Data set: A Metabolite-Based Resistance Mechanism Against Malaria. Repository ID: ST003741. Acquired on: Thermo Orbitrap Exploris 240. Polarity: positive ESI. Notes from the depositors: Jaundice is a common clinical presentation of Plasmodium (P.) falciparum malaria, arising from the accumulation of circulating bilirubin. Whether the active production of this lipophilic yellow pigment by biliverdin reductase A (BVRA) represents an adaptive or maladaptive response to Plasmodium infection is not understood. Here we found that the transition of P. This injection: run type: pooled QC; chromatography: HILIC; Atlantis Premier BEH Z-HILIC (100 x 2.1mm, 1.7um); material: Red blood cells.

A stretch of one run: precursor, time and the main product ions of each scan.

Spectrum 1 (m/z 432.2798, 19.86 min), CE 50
strong [>30%] | 89.0595 147.7724 383.7654 386.6215

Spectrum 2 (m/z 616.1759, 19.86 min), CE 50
strong [>30%] | 497.1431 498.1493 557.1627 616.1772
medium [5-30%] | 112.0535 210.0465 448.3366

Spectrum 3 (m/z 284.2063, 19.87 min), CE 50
strong [>30%] | 105.6509 112.7952 118.1553 156.6242 192.6237

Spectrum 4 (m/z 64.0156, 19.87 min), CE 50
strong [>30%] | 42.4671 43.5689 57.3764 62.4372

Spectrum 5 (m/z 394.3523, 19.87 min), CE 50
strong [>30%] | 72.9155 187.0138 261.1042 313.3499 394.3495

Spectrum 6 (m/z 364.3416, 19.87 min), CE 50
strong [>30%] | 60.2732 107.1189 114.4537 142.6471 183.8502 230.4092 292.0560

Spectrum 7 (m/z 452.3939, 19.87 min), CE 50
strong [>30%] | 83.1035 89.0600 113.1784 315.3572

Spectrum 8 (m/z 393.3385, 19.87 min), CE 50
strong [>30%] | 322.2497
medium [5-30%] | 51.1278 94.2530 102.0801 116.8334 210.8448

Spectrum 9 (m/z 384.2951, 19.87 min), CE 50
strong [>30%] | 52.3197 60.8626 68.2975 89.6785 111.8948

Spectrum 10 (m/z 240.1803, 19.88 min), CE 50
strong [>30%] | 54.8207 71.9403 84.0813 135.4074 136.5138 141.7320

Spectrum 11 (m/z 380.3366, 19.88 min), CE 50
strong [>30%] | 56.7674 58.6087 65.4387 154.8649 204.5887 238.2306

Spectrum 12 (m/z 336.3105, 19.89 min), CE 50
strong [>30%] | 66.3460 92.6363 144.1736

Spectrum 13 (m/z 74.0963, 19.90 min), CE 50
strong [>30%] | 74.0963
medium [5-30%] | 46.0650

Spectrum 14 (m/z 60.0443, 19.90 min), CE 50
strong [>30%] | 43.0178 60.0443
weak [<5%] | 42.0338

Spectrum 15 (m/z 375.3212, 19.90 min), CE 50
strong [>30%] | 94.0641 94.0863 168.1917 364.8517

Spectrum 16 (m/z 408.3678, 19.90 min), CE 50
strong [>30%] | 58.9892 64.0020 111.0877 183.8230

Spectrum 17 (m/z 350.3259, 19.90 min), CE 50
strong [>30%] | 107.0060 126.9516 142.9945 298.3001

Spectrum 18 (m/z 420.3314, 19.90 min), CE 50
strong [>30%] | 102.8118 159.4182 209.8921 231.7415

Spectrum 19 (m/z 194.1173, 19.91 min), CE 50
strong [>30%] | 58.0652 135.0437 194.1175
medium [5-30%] | 67.9968 94.0653

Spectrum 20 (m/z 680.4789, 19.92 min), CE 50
strong [>30%] | 75.6806 104.9770 144.5255 157.3147 217.8034 268.5334 328.8561

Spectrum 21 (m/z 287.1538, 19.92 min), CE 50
strong [>30%] | 97.0050 177.0668 180.0811
medium [5-30%] | 99.0802 111.0209 181.0899 190.9996 255.7144

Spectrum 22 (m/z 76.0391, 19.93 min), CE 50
strong [>30%] | 76.0393
medium [5-30%] | 42.0719 43.0371 47.0772 51.4368

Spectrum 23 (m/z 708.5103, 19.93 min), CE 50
strong [>30%] | 327.0772 383.1405 439.2029 495.2646 551.3297 607.3884
medium [5-30%] | 251.0463 379.9470

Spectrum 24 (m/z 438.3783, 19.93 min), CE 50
strong [>30%] | 61.5171 88.5078 89.0595 130.6570 138.2189 270.4369 281.5585

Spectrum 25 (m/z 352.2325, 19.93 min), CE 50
strong [>30%] | 53.9218 54.8095 58.2650 65.5133 85.4924 127.3957 137.6606 152.6381 241.4305 333.8659

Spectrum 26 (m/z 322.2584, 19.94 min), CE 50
strong [>30%] | 54.4625 92.1845 229.7218

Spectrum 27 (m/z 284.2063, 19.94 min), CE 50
strong [>30%] | 58.5077 108.7165 150.1498 280.7892

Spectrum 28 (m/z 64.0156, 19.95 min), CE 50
strong [>30%] | 57.2503

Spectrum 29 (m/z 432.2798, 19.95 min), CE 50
strong [>30%] | 89.0595 302.7055 399.4240 421.9683

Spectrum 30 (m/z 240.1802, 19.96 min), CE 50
strong [>30%] | 56.2165 69.3284

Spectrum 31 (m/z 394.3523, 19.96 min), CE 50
strong [>30%] | 171.8067 219.9921 323.2585 337.7383 394.3490

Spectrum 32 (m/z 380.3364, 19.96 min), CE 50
strong [>30%] | 51.6234 58.5696 324.4133

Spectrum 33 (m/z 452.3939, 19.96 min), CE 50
strong [>30%] | 89.0598 98.0439 147.1916 148.8240

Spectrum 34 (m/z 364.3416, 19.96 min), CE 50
strong [>30%] | 69.7273 138.0717 203.3960 209.1891

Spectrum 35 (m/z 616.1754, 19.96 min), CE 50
strong [>30%] | 497.1427 498.1455 557.1671 616.1747
medium [5-30%] | 330.3937

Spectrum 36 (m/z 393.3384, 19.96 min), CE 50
strong [>30%] | 322.2525
medium [5-30%] | 58.4814 122.5312 133.6065 146.5344 198.4873 307.0536

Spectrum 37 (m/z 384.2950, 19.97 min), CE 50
strong [>30%] | 53.5142 62.9248 68.1277 166.3273

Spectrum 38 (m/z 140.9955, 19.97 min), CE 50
strong [>30%] | 51.0357 94.4913 104.8102 113.2958

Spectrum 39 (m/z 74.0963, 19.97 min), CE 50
strong [>30%] | 74.0964
medium [5-30%] | 46.0651

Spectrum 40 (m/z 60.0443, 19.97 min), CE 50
strong [>30%] | 43.0178 60.0443
weak [<5%] | 42.0338

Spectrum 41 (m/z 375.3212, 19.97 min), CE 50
strong [>30%] | 51.3185 73.6224 76.5824 82.9166 93.4268 121.0041

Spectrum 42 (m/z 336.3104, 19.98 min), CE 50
strong [>30%] | 69.4861 276.8647

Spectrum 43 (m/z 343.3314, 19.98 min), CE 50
strong [>30%] | 50.7359 53.2382 103.7516 110.2150 199.0522

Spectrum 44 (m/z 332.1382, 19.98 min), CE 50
strong [>30%] | 58.0650 91.0541
medium [5-30%] | 240.2685

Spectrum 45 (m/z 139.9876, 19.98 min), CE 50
strong [>30%] | 43.9442 48.1790

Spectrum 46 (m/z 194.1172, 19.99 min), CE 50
strong [>30%] | 135.0439 194.1183
medium [5-30%] | 58.0651 107.0493

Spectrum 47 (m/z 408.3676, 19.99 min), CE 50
strong [>30%] | 74.0946 78.0570 115.8517 159.0900

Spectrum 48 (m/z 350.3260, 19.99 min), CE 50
strong [>30%] | 58.5098 63.9432 67.1240 76.1092 84.8723 94.3102

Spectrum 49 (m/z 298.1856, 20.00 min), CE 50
strong [>30%] | 54.2681 81.6114 123.6874 193.7639

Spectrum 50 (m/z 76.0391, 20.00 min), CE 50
strong [>30%] | 41.8966 76.0395
